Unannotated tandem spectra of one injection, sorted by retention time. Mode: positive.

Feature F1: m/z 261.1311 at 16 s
* 152.990 / 52
* 156.971 / 52
* 168.088 / 50
* 174.975 / 89
* 185.016 / 55
* 193.019 / 52
* 203.026 / 65
* 259.155 / 118
* 259.223 / 83
* 261.130 / 999

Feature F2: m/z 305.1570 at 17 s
* 145.064 / 69
* 147.078 / 44
* 151.036 / 143
* 151.071 / 115
* 152.062 / 105
* 152.944 / 509
* 152.984 / 80
* 155.003 / 41
* 157.014 / 43
* 165.088 / 62
* 167.084 / 127
* 170.955 / 502
* 170.998 / 57
* 183.015 / 44
* 187.069 / 67
* 188.965 / 449
* 205.083 / 69
* 206.978 / 41
* 207.052 / 51
* 225.044 / 55
* 225.110 / 341
* 226.111 / 84
* 227.062 / 96
* 229.137 / 127
* 232.168 / 43
* 233.152 / 346
* 234.155 / 58
* 243.055 / 48
* 245.077 / 51
* 262.100 / 48
* 303.139 / 60
* 303.176 / 105
* 305.156 / 999

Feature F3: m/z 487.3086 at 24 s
* 145.100 / 34
* 159.117 / 48
* 161.131 / 24
* 173.132 / 21
* 185.132 / 22
* 199.147 / 35
* 213.163 / 61
* 227.141 / 21
* 227.179 / 33
* 241.194 / 28
* 245.153 / 75
* 247.167 / 40
* 254.204 / 28
* 255.209 / 23
* 259.170 / 32
* 261.185 / 33
* 273.185 / 26
* 319.245 / 30
* 337.254 / 59
* 355.263 / 999
* 356.267 / 273
* 357.269 / 34
* 373.275 / 103
* 374.274 / 28

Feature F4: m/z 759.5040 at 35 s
* 199.114 / 52
* 203.144 / 66
* 217.121 / 127
* 251.128 / 65
* 255.172 / 53
* 287.199 / 52
* 297.183 / 128
* 299.201 / 125
* 313.180 / 65
* 315.197 / 336
* 316.199 / 89
* 317.211 / 214
* 331.190 / 151
* 333.207 / 472
* 334.212 / 66
* 335.226 / 120
* 337.255 / 64
* 349.202 / 159
* 351.215 / 174
* 352.220 / 55
* 355.264 / 999
* 356.265 / 202
* 371.180 / 106
* 373.198 / 85
* 373.275 / 249
* 374.274 / 62
* 375.176 / 77
* 375.213 / 178
* 389.191 / 174
* 391.208 / 359
* 392.213 / 111
* 405.190 / 169
* 406.194 / 100
* 407.159 / 140
* 407.204 / 106
* 409.175 / 78

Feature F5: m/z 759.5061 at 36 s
* 151.111 / 56
* 217.121 / 184
* 231.138 / 61
* 263.090 / 80
* 273.184 / 61
* 297.183 / 159
* 299.202 / 132
* 313.178 / 72
* 315.196 / 420
* 316.197 / 86
* 317.211 / 222
* 331.189 / 106
* 333.207 / 374
* 334.210 / 97
* 335.221 / 105
* 337.251 / 82
* 347.181 / 65
* 349.203 / 128
* 351.216 / 262
* 355.188 / 58
* 355.262 / 999
* 356.267 / 257
* 371.182 / 95
* 373.198 / 130
* 373.271 / 205
* 374.201 / 67
* 374.277 / 62
* 375.213 / 216
* 376.213 / 62
* 389.196 / 99
* 391.208 / 323
* 392.212 / 106
* 405.188 / 259
* 406.189 / 121
* 407.165 / 140
* 409.181 / 68

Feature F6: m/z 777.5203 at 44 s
* 177.126 / 70
* 233.080 / 92
* 297.185 / 60
* 299.202 / 96
* 313.180 / 56
* 315.195 / 157
* 316.195 / 79
* 317.209 / 140
* 331.191 / 100
* 332.188 / 58
* 333.204 / 382
* 335.220 / 104
* 347.185 / 85
* 349.197 / 85
* 351.219 / 133
* 353.193 / 96
* 355.263 / 999
* 356.268 / 245
* 365.196 / 75
* 367.213 / 74
* 369.184 / 65
* 371.182 / 279
* 372.183 / 74
* 373.198 / 705
* 373.272 / 477
* 374.201 / 127
* 374.275 / 81
* 375.213 / 112
* 389.193 / 64
* 391.207 / 180
* 392.216 / 63
* 407.173 / 119
* 409.187 / 76
* 423.199 / 71
* 426.324 / 88
* 431.277 / 111

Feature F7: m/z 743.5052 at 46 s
* 151.111 / 91
* 203.140 / 96
* 205.122 / 77
* 215.141 / 109
* 217.121 / 141
* 287.203 / 81
* 297.185 / 200
* 299.200 / 349
* 303.120 / 162
* 315.193 / 847
* 316.202 / 93
* 317.208 / 277
* 333.166 / 87
* 333.207 / 430
* 335.224 / 97
* 337.249 / 90
* 355.176 / 76
* 355.263 / 891
* 356.265 / 295
* 371.182 / 133
* 373.197 / 999
* 373.274 / 303
* 374.202 / 271
* 375.178 / 216
* 375.212 / 624
* 376.216 / 204
* 389.193 / 271
* 390.169 / 87
* 390.200 / 159
* 391.208 / 823
* 392.212 / 229
* 393.187 / 176
* 393.226 / 101
* 407.194 / 74
* 409.173 / 142
* 411.182 / 113

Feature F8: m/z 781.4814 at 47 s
* 151.111 / 35
* 159.118 / 26
* 173.096 / 41
* 197.085 / 28
* 251.126 / 24
* 297.184 / 35
* 299.197 / 46
* 317.212 / 53
* 318.217 / 26
* 334.210 / 28
* 335.178 / 25
* 335.220 / 62
* 349.201 / 48
* 353.188 / 64
* 355.261 / 309
* 356.269 / 107
* 357.268 / 29
* 371.183 / 225
* 372.181 / 31
* 373.198 / 999
* 373.272 / 83
* 374.202 / 211
* 374.276 / 78
* 375.214 / 582
* 376.216 / 101
* 377.222 / 58
* 383.202 / 39
* 391.198 / 65
* 397.209 / 25
* 407.170 / 36
* 411.196 / 24
* 431.277 / 264
* 432.275 / 47
* 449.246 / 35
* 449.286 / 25
* 465.249 / 39

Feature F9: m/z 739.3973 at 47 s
* 173.094 / 83
* 217.123 / 161
* 243.132 / 85
* 247.127 / 88
* 297.183 / 280
* 299.200 / 236
* 303.120 / 108
* 315.197 / 631
* 316.198 / 121
* 317.208 / 193
* 331.194 / 132
* 333.204 / 347
* 334.207 / 95
* 351.218 / 100
* 355.265 / 624
* 356.268 / 124
* 369.160 / 113
* 371.184 / 272
* 372.186 / 112
* 373.198 / 999
* 373.276 / 187
* 374.203 / 188
* 375.182 / 213
* 375.214 / 297
* 383.202 / 103
* 387.177 / 255
* 388.172 / 82
* 389.193 / 593
* 390.194 / 149
* 391.206 / 695
* 392.213 / 124
* 393.191 / 83
* 393.219 / 137
* 407.172 / 148
* 408.180 / 89
* 409.181 / 97

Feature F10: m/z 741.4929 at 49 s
* 147.040 / 93
* 151.037 / 77
* 187.110 / 77
* 217.120 / 187
* 227.182 / 78
* 255.172 / 73
* 273.185 / 94
* 297.186 / 165
* 298.188 / 95
* 299.200 / 353
* 315.194 / 863
* 316.197 / 141
* 317.209 / 247
* 329.209 / 131
* 331.185 / 106
* 333.205 / 502
* 334.210 / 175
* 335.222 / 132
* 355.261 / 772
* 356.265 / 296
* 357.197 / 80
* 371.179 / 160
* 373.197 / 999
* 373.274 / 237
* 374.201 / 264
* 375.180 / 220
* 375.213 / 496
* 376.212 / 94
* 383.205 / 103
* 387.179 / 125
* 389.193 / 484
* 390.194 / 89
* 391.206 / 723
* 392.212 / 135
* 393.215 / 114
* 407.171 / 182

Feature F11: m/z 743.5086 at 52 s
* 169.100 / 92
* 215.145 / 118
* 231.138 / 98
* 235.130 / 92
* 273.111 / 102
* 273.186 / 83
* 297.102 / 87
* 297.183 / 244
* 299.201 / 403
* 300.203 / 108
* 315.196 / 800
* 316.202 / 135
* 317.212 / 238
* 329.204 / 90
* 333.165 / 97
* 333.207 / 422
* 334.211 / 144
* 335.225 / 127
* 355.186 / 123
* 355.264 / 999
* 356.264 / 206
* 357.207 / 113
* 371.185 / 120
* 373.200 / 934
* 373.277 / 236
* 374.203 / 155
* 375.215 / 685
* 376.216 / 121
* 383.202 / 196
* 389.191 / 246
* 391.172 / 160
* 391.208 / 603
* 392.205 / 228
* 393.185 / 145
* 393.224 / 103
* 407.174 / 150

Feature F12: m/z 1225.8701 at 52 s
* 337.250 / 26
* 355.263 / 582
* 356.266 / 155
* 357.270 / 28
* 373.274 / 999
* 374.277 / 297
* 375.280 / 48
* 391.283 / 78
* 405.186 / 24
* 781.562 / 22
* 799.569 / 73
* 800.570 / 30
* 817.582 / 227
* 818.586 / 124
* 819.596 / 38

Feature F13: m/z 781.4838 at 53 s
* 151.112 / 30
* 245.113 / 24
* 251.132 / 28
* 281.188 / 23
* 299.201 / 67
* 315.190 / 21
* 317.212 / 48
* 335.181 / 24
* 335.222 / 70
* 336.224 / 22
* 347.184 / 27
* 353.192 / 60
* 355.182 / 30
* 355.263 / 173
* 356.268 / 78
* 357.200 / 24
* 357.271 / 42
* 365.189 / 22
* 370.188 / 22
* 371.182 / 150
* 372.188 / 34
* 373.199 / 999
* 373.273 / 116
* 374.201 / 231
* 374.276 / 40
* 375.215 / 504
* 376.217 / 117
* 377.189 / 27
* 377.227 / 65
* 387.182 / 26
* 391.206 / 40
* 405.187 / 27
* 419.203 / 26
* 431.274 / 265
* 432.277 / 61
* 433.252 / 25

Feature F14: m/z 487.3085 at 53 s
* 145.100 / 35
* 147.116 / 32
* 159.116 / 29
* 161.132 / 22
* 199.147 / 39
* 213.164 / 66
* 227.142 / 28
* 227.178 / 27
* 241.196 / 21
* 245.152 / 62
* 247.168 / 27
* 261.184 / 32
* 273.185 / 27
* 319.242 / 24
* 337.253 / 54
* 355.263 / 999
* 356.266 / 257
* 357.268 / 38
* 373.274 / 108
* 374.276 / 26

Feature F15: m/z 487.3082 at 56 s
* 145.101 / 31
* 147.116 / 28
* 159.117 / 35
* 161.132 / 22
* 199.148 / 34
* 213.163 / 64
* 215.179 / 22
* 227.142 / 26
* 227.179 / 34
* 245.153 / 67
* 247.169 / 29
* 254.203 / 23
* 255.210 / 21
* 259.167 / 25
* 261.185 / 31
* 273.184 / 24
* 319.243 / 29
* 337.253 / 48
* 355.263 / 999
* 356.266 / 267
* 357.270 / 32
* 373.273 / 121
* 374.279 / 36

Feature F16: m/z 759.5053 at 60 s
* 151.111 / 61
* 219.174 / 81
* 231.138 / 55
* 233.117 / 61
* 235.135 / 58
* 251.130 / 118
* 255.173 / 64
* 261.185 / 56
* 269.190 / 59
* 273.184 / 99
* 287.200 / 86
* 297.186 / 184
* 299.200 / 75
* 315.196 / 413
* 316.199 / 100
* 317.208 / 128
* 331.191 / 76
* 333.206 / 538
* 334.212 / 108
* 335.221 / 91
* 349.199 / 58
* 351.217 / 387
* 352.220 / 92
* 355.190 / 97
* 355.264 / 999
* 356.268 / 255
* 371.184 / 78
* 373.198 / 186
* 373.275 / 347
* 374.200 / 56
* 374.275 / 79
* 375.213 / 97
* 389.195 / 120
* 391.208 / 135
* 407.165 / 99
* 407.200 / 65

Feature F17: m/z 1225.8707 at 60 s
* 337.257 / 41
* 355.263 / 625
* 356.264 / 171
* 357.275 / 20
* 373.273 / 999
* 374.276 / 321
* 375.284 / 69
* 391.283 / 78
* 392.285 / 58
* 407.190 / 22
* 431.274 / 23
* 782.555 / 20
* 799.574 / 79
* 800.585 / 34
* 817.587 / 183
* 818.584 / 155
* 819.592 / 26

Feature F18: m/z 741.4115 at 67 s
* 147.041 / 82
* 205.083 / 50
* 247.094 / 74
* 273.108 / 54
* 279.087 / 50
* 315.196 / 69
* 317.215 / 81
* 329.209 / 84
* 333.206 / 64
* 351.215 / 69
* 355.191 / 192
* 356.190 / 56
* 357.201 / 133
* 358.203 / 63
* 365.194 / 49
* 371.147 / 53
* 371.183 / 309
* 372.187 / 114
* 373.200 / 999
* 374.199 / 246
* 375.213 / 657
* 376.217 / 114
* 377.194 / 53
* 383.203 / 104
* 387.144 / 52
* 387.179 / 67
* 389.192 / 302
* 390.205 / 97
* 391.175 / 200
* 391.208 / 583
* 392.211 / 111
* 393.178 / 120
* 405.194 / 55
* 407.165 / 89
* 408.171 / 54
* 409.180 / 97

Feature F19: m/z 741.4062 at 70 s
* 147.040 / 82
* 151.110 / 57
* 233.111 / 43
* 245.113 / 66
* 247.093 / 101
* 273.110 / 74
* 279.095 / 61
* 291.114 / 46
* 297.101 / 56
* 303.118 / 50
* 317.210 / 73
* 333.207 / 55
* 351.214 / 57
* 353.181 / 45
* 355.188 / 168
* 357.204 / 118
* 371.183 / 383
* 372.184 / 44
* 373.199 / 999
* 374.204 / 191
* 375.213 / 726
* 376.217 / 121
* 377.226 / 43
* 383.202 / 152
* 387.175 / 88
* 389.191 / 330
* 390.189 / 81
* 391.209 / 501
* 392.211 / 91
* 393.179 / 125
* 393.219 / 60
* 395.183 / 64
* 405.139 / 92
* 406.186 / 45
* 407.167 / 236
* 409.180 / 108

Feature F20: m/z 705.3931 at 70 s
* 151.113 / 28
* 205.083 / 27
* 245.112 / 25
* 289.147 / 27
* 289.218 / 29
* 299.203 / 64
* 315.162 / 25
* 315.197 / 61
* 317.208 / 73
* 333.203 / 74
* 335.222 / 35
* 345.164 / 48
* 349.162 / 27
* 351.179 / 27
* 351.214 / 27
* 353.176 / 100
* 354.189 / 35
* 355.189 / 410
* 356.194 / 97
* 357.204 / 367
* 358.200 / 33
* 359.182 / 48
* 359.217 / 43
* 369.162 / 38
* 371.184 / 265
* 372.186 / 67
* 373.199 / 999
* 374.202 / 195
* 375.214 / 522
* 376.214 / 85
* 377.205 / 34
* 383.203 / 86
* 389.144 / 27
* 391.194 / 29
* 393.192 / 25
* 407.171 / 45

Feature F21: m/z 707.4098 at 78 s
* 151.111 / 25
* 209.079 / 21
* 243.131 / 20
* 245.113 / 28
* 251.123 / 22
* 299.203 / 25
* 315.157 / 22
* 317.209 / 88
* 333.204 / 24
* 335.222 / 27
* 337.186 / 23
* 339.183 / 23
* 355.187 / 153
* 355.262 / 20
* 356.189 / 45
* 357.204 / 385
* 357.278 / 21
* 358.206 / 92
* 359.179 / 27
* 359.217 / 64
* 371.184 / 84
* 373.199 / 999
* 374.201 / 238
* 375.214 / 586
* 376.219 / 155
* 377.203 / 31
* 379.215 / 24
* 383.204 / 33
* 393.190 / 27

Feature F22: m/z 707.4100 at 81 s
* 203.105 / 32
* 205.156 / 28
* 231.097 / 28
* 243.135 / 26
* 245.114 / 40
* 247.094 / 24
* 293.096 / 25
* 299.200 / 75
* 300.198 / 27
* 317.210 / 129
* 318.215 / 37
* 337.236 / 22
* 339.191 / 30
* 347.187 / 37
* 353.187 / 36
* 355.188 / 208
* 356.188 / 53
* 357.164 / 34
* 357.204 / 278
* 358.207 / 67
* 359.177 / 64
* 359.222 / 86
* 361.199 / 22
* 371.184 / 98
* 372.183 / 33
* 373.198 / 999
* 374.201 / 199
* 375.213 / 680
* 376.217 / 98
* 377.221 / 30
* 379.208 / 43
* 383.205 / 71
* 384.205 / 27
* 391.191 / 68
* 393.184 / 36
* 409.184 / 24

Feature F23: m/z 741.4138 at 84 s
* 147.041 / 75
* 191.104 / 49
* 235.170 / 45
* 245.115 / 43
* 247.094 / 106
* 247.126 / 44
* 251.128 / 85
* 297.185 / 43
* 299.200 / 73
* 315.195 / 163
* 317.210 / 63
* 331.190 / 81
* 333.204 / 187
* 351.216 / 75
* 353.183 / 49
* 355.189 / 131
* 355.264 / 49
* 357.206 / 108
* 357.277 / 118
* 371.183 / 137
* 372.185 / 42
* 373.198 / 999
* 374.203 / 184
* 375.176 / 64
* 375.215 / 426
* 376.214 / 56
* 383.205 / 148
* 389.190 / 152
* 391.165 / 140
* 391.207 / 288
* 392.211 / 56
* 393.185 / 73
* 405.184 / 56
* 407.164 / 112
* 408.171 / 42
* 409.177 / 62

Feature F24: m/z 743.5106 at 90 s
* 161.131 / 48
* 165.125 / 56
* 235.169 / 49
* 247.094 / 61
* 251.127 / 169
* 273.105 / 71
* 297.185 / 64
* 299.199 / 51
* 303.119 / 77
* 315.195 / 187
* 316.198 / 71
* 317.216 / 89
* 331.189 / 77
* 333.206 / 280
* 334.213 / 50
* 351.216 / 195
* 353.175 / 51
* 355.187 / 275
* 356.189 / 63
* 357.200 / 156
* 357.277 / 138
* 371.180 / 69
* 373.199 / 999
* 374.200 / 240
* 375.212 / 199
* 376.216 / 55
* 383.203 / 215
* 384.214 / 52
* 389.196 / 70
* 390.200 / 50
* 391.172 / 103
* 391.207 / 274
* 392.197 / 63
* 393.182 / 166
* 407.169 / 113
* 409.174 / 110

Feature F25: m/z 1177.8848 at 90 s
* 339.268 / 32
* 357.279 / 999
* 358.282 / 271
* 359.286 / 34
* 375.288 / 122
* 376.291 / 25

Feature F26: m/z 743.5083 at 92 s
* 217.123 / 39
* 223.097 / 44
* 233.117 / 41
* 245.116 / 93
* 247.094 / 63
* 251.128 / 108
* 273.185 / 52
* 287.199 / 49
* 293.097 / 40
* 299.201 / 65
* 303.119 / 68
* 315.197 / 138
* 316.202 / 43
* 317.208 / 56
* 333.206 / 137
* 335.222 / 39
* 351.218 / 107
* 355.190 / 145
* 355.260 / 48
* 357.204 / 123
* 357.276 / 101
* 371.185 / 60
* 373.199 / 999
* 374.202 / 191
* 375.214 / 205
* 383.203 / 133
* 389.164 / 39
* 389.197 / 67
* 391.168 / 87
* 391.207 / 216
* 392.214 / 63
* 393.185 / 75
* 394.183 / 42
* 407.170 / 78
* 409.169 / 54
* 411.174 / 43

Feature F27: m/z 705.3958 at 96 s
* 245.118 / 38
* 285.113 / 22
* 299.201 / 52
* 315.193 / 81
* 317.210 / 53
* 318.210 / 20
* 333.205 / 42
* 337.238 / 21
* 339.186 / 30
* 353.168 / 49
* 355.187 / 308
* 356.188 / 45
* 357.203 / 198
* 357.276 / 25
* 358.207 / 31
* 359.216 / 83
* 371.184 / 96
* 371.218 / 133
* 372.185 / 38
* 372.230 / 41
* 373.198 / 999
* 374.202 / 212
* 375.211 / 132
* 391.192 / 46
* 407.172 / 21

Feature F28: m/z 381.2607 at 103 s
* 147.080 / 47
* 151.112 / 30
* 165.090 / 34
* 171.062 / 533
* 172.067 / 27
* 173.077 / 110
* 177.129 / 30
* 179.143 / 66
* 191.107 / 40
* 203.105 / 26
* 221.078 / 26
* 231.093 / 28
* 381.262 / 999

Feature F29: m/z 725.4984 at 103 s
* 161.060 / 46
* 189.123 / 40
* 205.083 / 49
* 215.106 / 46
* 217.122 / 321
* 218.124 / 47
* 219.172 / 63
* 233.117 / 91
* 235.133 / 458
* 236.137 / 66
* 247.093 / 45
* 259.093 / 45
* 269.192 / 40
* 273.111 / 40
* 287.200 / 49
* 297.186 / 78
* 299.201 / 55
* 315.195 / 601
* 316.198 / 104
* 317.207 / 65
* 333.207 / 744
* 334.210 / 201
* 355.187 / 263
* 357.203 / 136
* 357.279 / 112
* 359.219 / 98
* 371.218 / 48
* 373.198 / 999
* 374.202 / 205
* 375.211 / 172
* 389.163 / 40
* 389.189 / 44
* 391.164 / 96
* 391.206 / 109
* 393.192 / 53
* 407.167 / 39

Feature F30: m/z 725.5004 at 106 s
* 181.120 / 72
* 199.115 / 76
* 203.143 / 69
* 215.105 / 76
* 217.120 / 102
* 219.176 / 284
* 220.179 / 116
* 229.122 / 68
* 233.118 / 130
* 235.130 / 80
* 243.137 / 72
* 259.094 / 86
* 269.189 / 83
* 287.201 / 88
* 297.182 / 199
* 299.202 / 150
* 301.218 / 72
* 315.196 / 999
* 316.199 / 281
* 317.210 / 192
* 331.189 / 165
* 333.206 / 910
* 334.210 / 175
* 355.189 / 439
* 356.189 / 72
* 357.203 / 292
* 357.278 / 160
* 359.221 / 217
* 371.182 / 72
* 371.220 / 105
* 373.199 / 843
* 374.201 / 178
* 375.211 / 110
* 391.169 / 121
* 391.209 / 175
* 393.182 / 88

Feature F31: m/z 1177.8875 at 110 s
* 339.269 / 29
* 357.279 / 999
* 358.283 / 250
* 359.286 / 35
* 375.290 / 101
* 376.293 / 26

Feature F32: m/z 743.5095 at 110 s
* 147.081 / 134
* 181.085 / 175
* 201.125 / 144
* 203.142 / 176
* 219.174 / 150
* 221.155 / 129
* 235.173 / 144
* 243.136 / 168
* 251.127 / 155
* 273.183 / 129
* 297.186 / 296
* 299.202 / 190
* 315.196 / 746
* 316.199 / 220
* 317.211 / 284
* 331.188 / 140
* 333.206 / 711
* 334.211 / 162
* 349.197 / 164
* 351.176 / 139
* 351.218 / 417
* 352.220 / 138
* 353.188 / 365
* 355.188 / 821
* 357.202 / 176
* 357.280 / 661
* 358.281 / 161
* 359.218 / 165
* 371.184 / 343
* 371.217 / 263
* 373.200 / 999
* 374.202 / 232
* 391.208 / 179
* 393.184 / 177
* 407.161 / 389
* 409.173 / 222

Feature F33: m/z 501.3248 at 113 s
* 145.100 / 37
* 147.116 / 29
* 149.130 / 32
* 151.114 / 27
* 157.100 / 33
* 161.098 / 34
* 161.131 / 83
* 171.118 / 31
* 173.091 / 30
* 173.132 / 44
* 175.145 / 38
* 177.099 / 28
* 199.146 / 78
* 201.162 / 43
* 205.088 / 42
* 213.162 / 78
* 215.176 / 37
* 219.105 / 33
* 227.107 / 37
* 227.144 / 76
* 227.180 / 58
* 241.159 / 28
* 243.090 / 29
* 254.201 / 33
* 259.167 / 42
* 260.173 / 30
* 273.183 / 40
* 287.202 / 39
* 319.247 / 68
* 320.248 / 34
* 337.252 / 163
* 369.279 / 999
* 370.284 / 285
* 371.287 / 35
* 387.289 / 157
* 388.282 / 29

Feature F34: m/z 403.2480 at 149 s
* 152.061 / 34
* 153.069 / 87
* 215.025 / 26
* 228.091 / 21
* 229.099 / 40
* 233.035 / 104
* 251.046 / 67
* 327.078 / 999
* 328.082 / 143

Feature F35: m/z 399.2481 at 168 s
* 145.099 / 52
* 149.133 / 63
* 152.061 / 142
* 157.100 / 89
* 161.096 / 63
* 165.071 / 49
* 165.087 / 76
* 166.076 / 51
* 167.081 / 50
* 169.097 / 63
* 171.016 / 46
* 171.117 / 62
* 183.116 / 46
* 187.109 / 62
* 197.129 / 49
* 205.159 / 58
* 228.093 / 57
* 239.175 / 46
* 245.112 / 58
* 247.056 / 85
* 257.188 / 56
* 265.072 / 58
* 283.201 / 65
* 299.199 / 102
* 301.228 / 53
* 303.217 / 80
* 321.237 / 462
* 322.227 / 174
* 323.221 / 69
* 339.194 / 99
* 339.238 / 307
* 341.094 / 999
* 341.242 / 74
* 342.097 / 242
* 351.168 / 50
* 399.248 / 180

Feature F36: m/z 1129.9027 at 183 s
* 149.132 / 27
* 163.147 / 25
* 169.122 / 24
* 177.164 / 23
* 195.138 / 33
* 209.153 / 28
* 223.168 / 21
* 245.226 / 26
* 249.185 / 22
* 263.200 / 20
* 323.274 / 46
* 341.284 / 138
* 342.288 / 36
* 359.295 / 999
* 360.298 / 253
* 361.301 / 35

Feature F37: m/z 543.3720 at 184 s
* 145.101 / 46
* 157.100 / 25
* 159.116 / 94
* 160.120 / 25
* 161.130 / 35
* 171.116 / 24
* 173.132 / 29
* 175.148 / 28
* 185.134 / 45
* 199.146 / 62
* 201.162 / 30
* 209.134 / 50
* 211.150 / 75
* 213.163 / 123
* 225.162 / 27
* 227.143 / 108
* 227.180 / 94
* 229.158 / 34
* 241.160 / 24
* 241.197 / 51
* 245.153 / 69
* 295.240 / 23
* 301.214 / 37
* 303.235 / 33
* 317.245 / 45
* 319.242 / 91
* 320.246 / 39
* 337.253 / 232
* 338.259 / 39
* 355.267 / 65
* 357.277 / 33
* 411.326 / 999
* 412.328 / 295
* 413.331 / 51
* 429.336 / 136
* 430.340 / 40

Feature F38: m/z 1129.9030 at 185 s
* 149.132 / 25
* 163.148 / 24
* 169.122 / 21
* 177.163 / 24
* 195.138 / 30
* 209.154 / 26
* 223.169 / 21
* 245.226 / 23
* 249.186 / 30
* 263.200 / 27
* 323.273 / 48
* 341.284 / 134
* 342.288 / 33
* 359.295 / 999
* 360.298 / 238
* 361.302 / 33

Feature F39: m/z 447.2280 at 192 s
* 145.063 / 22
* 147.083 / 26
* 149.057 / 27
* 151.073 / 17
* 191.113 / 25
* 195.117 / 22
* 197.094 / 20
* 199.111 / 20
* 211.109 / 20
* 215.105 / 16
* 227.141 / 18
* 229.154 / 17
* 235.095 / 24
* 273.182 / 21
* 297.185 / 31
* 315.196 / 19
* 318.098 / 23
* 333.201 / 16
* 337.177 / 38
* 338.186 / 22
* 339.194 / 89
* 340.193 / 19
* 359.188 / 24
* 371.186 / 17
* 373.199 / 16
* 375.170 / 75
* 385.273 / 22
* 411.251 / 259
* 412.255 / 100
* 413.256 / 25
* 421.267 / 35
* 422.255 / 24
* 429.249 / 20
* 445.255 / 27
* 445.305 / 31
* 447.227 / 999

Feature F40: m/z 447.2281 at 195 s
* 145.101 / 19
* 147.040 / 20
* 147.078 / 20
* 155.083 / 16
* 161.095 / 18
* 163.075 / 11
* 169.098 / 18
* 171.116 / 10
* 177.092 / 10
* 181.103 / 9
* 187.111 / 12
* 191.106 / 18
* 213.129 / 10
* 217.124 / 13
* 227.141 / 23
* 255.171 / 9
* 269.189 / 10
* 291.159 / 10
* 297.191 / 16
* 315.195 / 11
* 337.176 / 39
* 338.185 / 10
* 339.193 / 56
* 340.200 / 16
* 359.183 / 26
* 373.196 / 13
* 375.168 / 52
* 376.185 / 13
* 377.167 / 13
* 411.249 / 270
* 412.253 / 52
* 413.250 / 16
* 421.254 / 10
* 445.260 / 12
* 445.290 / 10
* 447.227 / 999

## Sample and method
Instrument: maXis
Method: LC-MS/MS, maXis Q-ToF, positive mode
Material: synthetic acyl ester mixture with fatty acid C20:4
Run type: standard
Dataset: Synthetic mixtures of acyl esters
Keywords: acyl esters, lipid
Repository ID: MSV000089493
